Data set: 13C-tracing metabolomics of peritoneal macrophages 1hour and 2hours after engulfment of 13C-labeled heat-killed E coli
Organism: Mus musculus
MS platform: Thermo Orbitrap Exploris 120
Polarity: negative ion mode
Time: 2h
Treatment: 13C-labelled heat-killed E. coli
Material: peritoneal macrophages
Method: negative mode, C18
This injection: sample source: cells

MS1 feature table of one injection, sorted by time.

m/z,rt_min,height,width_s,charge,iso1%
268.059,3.10,1.2e5,9,-,-
89.024,3.10,1.1e5,9,-,-
281.129,3.10,1.0e5,19,-,-
819.496,3.10,1.0e5,11,-,-
583.399,3.10,8.2e4,5,-,-
337.018,3.10,7.8e4,2,-,-
546.240,3.10,7.3e4,6,-,-
799.554,3.10,7.2e4,3,-,-
138.020,3.10,7.1e4,2,-,-
835.533,3.10,7.1e4,5,-,-
573.323,3.10,1.3e5,4,-,-
199.007,3.10,1.1e5,7,-,-
407.060,3.11,9.7e4,8,-,-
509.387,3.11,3.4e5,6,-,-
157.863,3.11,2.0e5,11,-,-
740.522,3.11,1.6e5,5,-,-
127.341,3.11,1.6e5,4,-,-
824.648,3.11,1.2e5,9,-,-
91.816,3.11,1.1e5,16,-,-
430.215,3.11,8.0e4,4,-,-
245.103,3.11,7.5e4,3,-,-
501.229,3.11,5.7e4,1,-,-
369.268,3.12,5.3e5,6,-,-
509.330,3.12,2.1e5,15,-,-
681.543,3.12,1.7e5,4,-,-
144.041,3.12,1.1e5,12,-,-
127.841,3.12,8.8e4,14,-,-
582.404,3.12,8.4e4,2,-,-
794.527,3.12,8.1e4,4,-,-
773.634,3.12,6.6e4,2,-,-
514.370,3.12,9.1e4,2,-,-
114.020,3.12,8.2e4,5,-,-
395.239,3.12,7.2e4,2,-,-
630.371,3.12,7.2e4,9,-,-
389.296,3.13,1.3e5,5,-,-
72.607,3.13,5.5e4,4,-,-
91.317,3.13,2.5e5,2,-,-
383.257,3.13,1.2e5,6,-,-
248.582,3.13,1.2e5,9,-,-
277.058,3.13,8.1e4,5,-,-
173.046,3.13,7.4e4,5,-,-
161.914,3.14,1.8e5,16,-,-
160.937,3.14,1.7e5,2,-,-
178.067,3.14,9.8e4,8,-,-
687.579,3.14,7.8e4,2,-,-
814.558,3.14,1.1e5,9,-,-
711.476,3.14,9.4e4,2,-,-
275.059,3.14,9.1e4,7,-,-
445.256,3.14,9.0e4,14,-,-
724.484,3.14,7.1e4,3,-,-
269.249,3.15,2.1e5,2,-,-
367.250,3.15,2.0e5,4,-,-
741.527,3.15,6.8e4,3,-,-
349.091,3.15,3.5e5,43,-,-
160.937,3.15,1.7e5,3,-,-
348.094,3.15,1.2e5,4,-,-
187.098,3.15,1.1e5,8,-,-
83.025,3.15,1.1e5,5,-,-
366.222,3.15,1.0e5,12,-,-
551.363,3.15,8.2e4,6,-,-
501.248,3.15,7.3e4,6,-,-
169.834,3.16,1.5e5,2,-,-
377.086,3.16,1.3e5,11,-,-
577.264,3.16,8.5e4,2,-,-
138.020,3.16,7.3e4,2,-,-
91.317,3.16,2.2e5,2,-,-
591.344,3.16,1.1e5,2,-,-
121.016,3.16,8.7e4,5,-,-
397.163,3.16,6.1e4,2,-,-
822.559,3.16,5.8e4,2,-,-
127.341,3.17,1.6e5,2,-,-
849.644,3.17,1.2e5,3,-,-
565.245,3.17,9.7e4,4,-,-
592.337,3.17,7.2e4,3,-,-
341.137,3.17,6.6e4,8,-,-
279.047,3.17,4.2e5,43,-,-
732.439,3.17,2.1e5,21,-,-
125.900,3.17,1.6e5,12,-,-
180.034,3.17,1.4e5,29,-,-
112.015,3.17,1.2e5,8,-,-
160.943,3.17,9.8e4,6,-,-
631.365,3.17,7.6e4,4,-,-
396.296,3.17,7.0e4,3,-,-
445.248,3.17,6.6e4,4,-,-
501.230,3.17,6.6e4,2,-,-
278.050,3.18,1.9e5,21,-,-
147.959,3.18,1.8e5,3,-,-
80.975,3.18,1.3e5,10,-,-
710.472,3.18,1.1e5,4,-,-
446.171,3.18,1.1e5,12,-,-
214.859,3.18,7.8e4,3,-,-
582.404,3.18,7.5e4,4,-,-
727.547,3.18,7.4e4,4,-,-
420.153,3.18,3.3e5,32,-,-
458.261,3.18,9.2e4,8,-,-
835.533,3.18,8.5e4,4,-,-
343.041,3.18,7.0e4,2,-,-
123.902,3.18,3.3e5,18,-,-
160.911,3.18,1.8e5,37,-,-
127.341,3.18,1.6e5,6,-,-
734.436,3.18,8.9e4,5,-,-
791.403,3.18,7.7e4,2,-,-
564.251,3.18,5.4e4,4,-,-
583.399,3.19,9.0e4,2,-,-
662.378,3.19,8.9e4,3,-,-
369.268,3.19,4.7e5,4,-,-
93.021,3.19,2.2e5,2,-,-
745.559,3.19,1.3e5,3,-,-
525.357,3.19,7.6e4,7,-,-
117.931,3.19,7.3e4,4,-,-
91.317,3.20,2.1e5,1,-,-
289.070,3.20,2.0e5,17,-,-
525.202,3.20,8.7e4,5,-,-
453.271,3.20,6.7e4,2,-,-
768.549,3.20,5.6e4,2,-,-
167.837,3.20,1.7e5,3,-,-
780.472,3.20,8.5e4,6,-,-
484.331,3.20,8.1e4,2,-,-
819.552,3.20,7.6e4,5,-,-
240.081,3.20,6.2e4,2,-,-
799.553,3.20,5.4e4,2,-,-
351.087,3.21,9.3e4,14,-,-
311.981,3.21,8.3e4,8,-,-
351.070,3.21,6.4e4,3,-,-
118.970,3.21,5.4e4,3,-,-
369.268,3.21,5.1e5,9,-,-
422.150,3.21,1.7e5,14,-,-
697.463,3.21,1.2e5,2,2,74
365.289,3.21,1.0e5,3,-,-
82.972,3.21,8.7e4,2,-,-
631.365,3.21,7.6e4,2,-,-
425.071,3.21,7.5e4,2,-,-
91.317,3.22,1.9e5,2,-,-
763.511,3.22,9.2e4,2,-,-
515.362,3.22,8.7e4,3,-,-
407.266,3.22,5.7e4,1,-,-
83.394,3.22,5.1e4,3,-,-
160.937,3.22,2.0e5,5,-,-
481.115,3.22,1.0e5,23,-,-
715.512,3.22,8.9e4,2,-,-
823.440,3.22,8.6e4,2,-,-
457.275,3.22,7.7e4,2,-,-
734.435,3.22,7.3e4,7,-,-
509.384,3.23,3.0e5,2,-,-
365.237,3.23,1.1e5,3,-,-
135.902,3.23,1.0e5,19,-,-
100.934,3.23,9.2e4,6,-,-
306.201,3.23,8.4e4,3,-,-
277.058,3.23,6.8e4,7,-,-
269.249,3.23,2.8e5,2,1,24
348.093,3.23,1.0e5,4,-,-
758.575,3.23,9.7e4,8,-,-
75.009,3.23,7.8e4,2,-,-
173.046,3.23,7.4e4,2,-,-
381.240,3.23,9.4e4,2,-,-
115.004,3.23,6.8e4,2,-,-
714.428,3.24,9.9e4,13,-,-
121.016,3.24,8.6e4,3,-,-
791.403,3.24,7.2e4,2,-,-
114.020,3.24,5.6e4,2,-,-
493.188,3.24,1.0e5,9,-,-
583.398,3.24,7.1e4,2,-,-
117.932,3.24,7.0e4,3,-,-
582.404,3.24,6.8e4,2,-,-
468.290,3.24,5.7e4,2,-,-
365.279,3.25,4.0e5,5,-,-
509.384,3.25,3.6e5,6,-,-
91.317,3.25,2.0e5,2,-,-
681.544,3.25,1.7e5,3,-,-
423.145,3.25,1.1e5,23,-,-
680.477,3.25,9.5e4,6,-,-
768.551,3.25,9.2e4,3,-,-
724.485,3.25,8.0e4,4,-,-
199.007,3.25,7.9e4,10,-,-
413.231,3.25,6.2e4,4,-,-
417.172,3.25,1.7e5,11,-,-
662.378,3.25,7.3e4,2,-,-
588.359,3.25,7.2e4,1,-,-
611.330,3.25,7.0e4,3,-,-
677.449,3.25,5.5e4,3,-,-
179.910,3.26,1.5e5,5,-,-
705.571,3.26,9.6e4,3,-,-
185.075,3.26,7.6e4,2,-,-
168.989,3.26,8.7e4,2,-,-
768.512,3.26,7.0e4,2,-,-
365.249,3.27,4.9e5,11,-,-
367.246,3.27,2.3e5,10,-,-
134.891,3.27,1.6e5,4,-,-
365.285,3.27,1.6e5,2,-,-
398.258,3.27,6.5e4,2,-,-
699.497,3.27,6.4e4,2,-,-
248.582,3.27,1.7e5,4,-,-
763.511,3.27,7.9e4,2,-,-
237.099,3.27,7.8e4,5,-,-
367.216,3.27,7.2e4,3,-,-
83.025,3.28,2.6e5,3,-,-
710.973,3.28,1.2e5,4,-,-
315.254,3.28,1.2e5,10,-,-
345.174,3.28,1.0e5,7,-,-
138.020,3.28,8.2e4,5,-,-
756.568,3.28,7.0e4,3,-,-
255.088,3.28,5.1e4,2,-,-
365.280,3.28,3.8e5,4,-,-
699.479,3.28,1.1e5,4,-,-
295.264,3.28,9.1e4,2,-,-
402.143,3.28,8.8e4,4,-,-
727.548,3.28,7.7e4,4,-,-
117.930,3.28,7.6e4,1,-,-
407.266,3.28,7.1e4,1,-,-
82.972,3.28,7.0e4,3,-,-
733.434,3.28,2.1e5,10,-,-
411.288,3.28,1.1e5,6,-,-
820.539,3.28,6.3e4,1,-,-
582.404,3.29,1.2e5,3,-,-
89.024,3.29,9.9e4,3,-,-
670.300,3.29,9.3e4,10,-,-
734.615,3.29,9.3e4,2,-,-
740.499,3.29,8.5e4,2,-,-
819.552,3.29,7.5e4,4,-,-
768.512,3.29,6.5e4,2,-,-
369.269,3.29,4.0e5,4,-,-
125.900,3.29,1.1e5,5,-,-
112.999,3.29,9.8e4,11,-,-
446.170,3.29,8.1e4,3,-,-
575.248,3.29,6.6e4,4,-,-
711.477,3.30,8.2e4,4,-,-
457.275,3.30,6.5e4,3,-,-
273.075,3.30,3.3e5,30,-,-
134.891,3.30,1.3e5,2,-,-
160.868,3.30,9.3e4,3,-,-
134.897,3.31,3.3e5,4,-,-
91.317,3.31,2.0e5,2,-,-
144.041,3.31,9.0e4,3,-,-
780.471,3.31,8.9e4,3,-,-
365.237,3.31,6.0e4,2,-,-
510.339,3.31,6.4e4,6,-,-
134.898,3.32,3.0e5,2,-,-
174.887,3.32,9.5e4,4,-,-
791.403,3.32,8.4e4,6,-,-
298.156,3.32,1.1e5,8,-,-
657.460,3.32,6.4e4,2,-,-
421.157,3.32,6.1e4,3,-,-
470.261,3.32,1.6e5,6,-,-
255.088,3.32,1.2e5,3,-,-
365.290,3.32,1.2e5,2,-,-
377.299,3.32,9.4e4,6,-,-
727.548,3.32,9.4e4,3,-,-
591.343,3.32,8.2e4,2,-,-
794.528,3.32,6.3e4,2,-,-
127.341,3.33,1.5e5,2,-,-
411.234,3.33,1.1e5,15,-,-
459.254,3.33,1.0e5,2,-,-
167.837,3.33,1.0e5,1,-,-
885.551,3.33,7.3e4,2,-,-
275.059,3.33,7.3e4,3,-,-
327.180,3.33,7.1e4,2,-,-
365.279,3.33,4.0e5,1,-,-
75.284,3.33,2.9e5,20,-,-
850.469,3.33,1.0e5,8,-,-
673.481,3.33,9.9e4,7,-,-
100.934,3.33,9.4e4,3,-,-
445.248,3.33,8.3e4,7,-,-
604.354,3.33,7.0e4,3,-,-
536.406,3.33,6.7e4,4,-,-
72.607,3.33,6.1e4,9,-,-
572.328,3.34,5.2e5,55,-,-
345.168,3.34,3.7e5,16,-,-
509.386,3.34,3.5e5,5,-,-
91.317,3.34,2.0e5,2,-,-
753.549,3.34,1.2e5,5,-,-
728.559,3.34,9.8e4,4,-,-
705.580,3.34,8.7e4,6,-,-
523.341,3.34,8.2e4,2,-,-
82.972,3.34,8.2e4,4,-,-
804.549,3.34,7.9e4,7,-,-
888.532,3.34,6.9e4,2,-,-
83.394,3.34,6.1e4,4,-,-
160.937,3.34,2.4e5,15,-,-
509.329,3.34,1.7e5,7,-,-
375.286,3.34,8.0e4,5,-,-
256.236,3.34,7.9e4,2,-,-
337.018,3.34,7.2e4,2,-,-
501.248,3.34,6.8e4,3,-,-
375.070,3.34,6.4e4,4,-,-
509.385,3.35,3.0e5,1,-,-
759.578,3.35,2.5e5,21,-,-
822.560,3.35,1.3e5,5,-,-
187.098,3.35,9.8e4,12,-,-
194.906,3.35,8.2e4,5,-,-
779.577,3.35,1.3e5,17,-,-
277.058,3.35,7.0e4,5,-,-
185.075,3.35,6.1e4,2,-,-
705.571,3.36,1.1e5,6,-,-
313.165,3.36,7.6e4,4,-,-
712.487,3.36,1.1e5,8,-,-
830.565,3.36,8.2e4,4,-,-
484.331,3.36,5.9e4,2,-,-
383.257,3.37,1.0e5,10,-,-
407.060,3.37,8.8e4,10,-,-
808.504,3.37,7.7e4,4,-,-
96.020,3.37,6.8e4,2,-,-
453.271,3.37,6.4e4,2,-,-
365.250,3.37,4.0e5,6,-,-
134.897,3.37,3.4e5,5,-,-
341.044,3.37,1.3e5,18,-,-
402.143,3.37,1.2e5,5,-,-
687.980,3.37,1.2e5,3,-,-
780.472,3.37,1.0e5,3,-,-
715.423,3.37,9.5e4,8,-,-
117.931,3.37,8.7e4,4,-,-
367.246,3.37,2.2e5,4,-,-
661.376,3.37,1.9e5,2,-,-
724.484,3.37,1.7e5,2,1,56
127.341,3.37,1.6e5,5,-,-
511.334,3.37,1.5e5,16,-,-
798.558,3.37,1.2e5,6,-,-
841.576,3.37,1.1e5,4,-,-
792.577,3.37,9.5e4,5,-,-
471.274,3.37,8.8e4,5,-,-
465.307,3.37,8.5e4,5,-,-
544.450,3.37,7.8e4,4,-,-
144.041,3.37,7.7e4,2,-,-
575.248,3.37,7.4e4,2,-,-
823.645,3.38,2.5e5,22,-,-
437.305,3.38,2.4e5,14,-,-
116.934,3.38,1.1e5,3,-,-
699.980,3.38,9.9e4,2,-,-
819.552,3.38,9.4e4,3,-,-
518.281,3.38,9.2e4,7,-,-
814.559,3.38,7.9e4,7,-,-
375.302,3.38,7.8e4,3,-,-
521.219,3.38,7.0e4,2,-,-
687.479,3.38,1.8e5,5,-,-
573.323,3.38,1.3e5,6,-,-
468.289,3.38,1.0e5,10,-,-
525.357,3.38,8.1e4,3,-,-
741.521,3.38,5.8e4,2,-,-
369.268,3.39,4.4e5,5,-,-
365.253,3.39,3.5e5,2,-,-
734.435,3.39,1.3e5,7,-,-
178.067,3.39,1.2e5,5,-,-
389.296,3.39,1.0e5,3,-,-
650.304,3.39,9.5e4,2,-,-
611.329,3.39,8.2e4,6,-,-
371.138,3.39,8.2e4,4,-,-
240.081,3.39,7.3e4,3,-,-
127.592,3.39,6.1e4,4,-,-
396.296,3.39,8.2e4,4,-,-
445.256,3.39,8.1e4,5,-,-
822.651,3.40,2.8e5,23,-,-
377.299,3.40,1.5e5,1,-,-
509.383,3.40,3.3e5,4,-,-
810.507,3.40,9.8e4,11,-,-
762.529,3.40,8.9e4,4,-,-
89.024,3.40,8.4e4,8,-,-
847.563,3.40,7.4e4,3,-,-
80.280,3.40,6.9e4,3,-,-
681.552,3.41,2.7e5,22,-,-
885.550,3.41,8.6e4,5,-,-
166.994,3.41,8.4e4,3,-,-
168.989,3.41,7.9e4,4,-,-
775.550,3.41,4.7e5,5,-,-
343.181,3.41,9.9e4,17,-,-
835.532,3.41,8.8e4,5,-,-
336.966,3.41,7.3e4,1,-,-
285.083,3.41,1.4e5,6,-,-
759.508,3.41,1.3e5,10,-,-
651.516,3.41,9.3e4,2,-,-
121.016,3.41,9.3e4,10,-,-
365.238,3.41,8.4e4,4,-,-
711.477,3.42,1.1e5,5,-,-
402.142,3.42,1.1e5,4,-,-
351.087,3.42,8.8e4,8,-,-
276.054,3.42,4.6e5,47,-,-
547.235,3.42,9.7e4,19,-,-
665.317,3.42,9.4e4,6,-,-
734.498,3.42,8.7e4,6,-,-
509.385,3.43,3.5e5,6,-,-
309.174,3.43,8.5e4,6,-,-
255.088,3.43,7.0e4,2,-,-
311.981,3.43,6.6e4,2,-,-
83.394,3.43,6.0e4,2,-,-
844.564,3.43,4.2e5,37,-,-
656.458,3.43,3.7e5,33,1,16
752.551,3.43,2.8e5,12,1,32
365.286,3.43,1.5e5,3,-,-
757.572,3.43,1.4e5,19,-,-
798.558,3.43,1.1e5,16,-,-
493.188,3.43,8.8e4,7,-,-
523.341,3.43,8.7e4,3,-,-
445.248,3.43,8.5e4,4,-,-
194.906,3.43,8.0e4,5,-,-
199.007,3.43,7.8e4,3,-,-
91.317,3.44,1.9e5,1,-,-
127.341,3.44,1.7e5,3,-,-
389.326,3.44,1.5e5,11,-,-
515.362,3.44,1.0e5,2,-,-
214.859,3.44,9.1e4,10,-,-
179.910,3.44,8.7e4,5,-,-
866.591,3.44,7.2e4,3,-,-
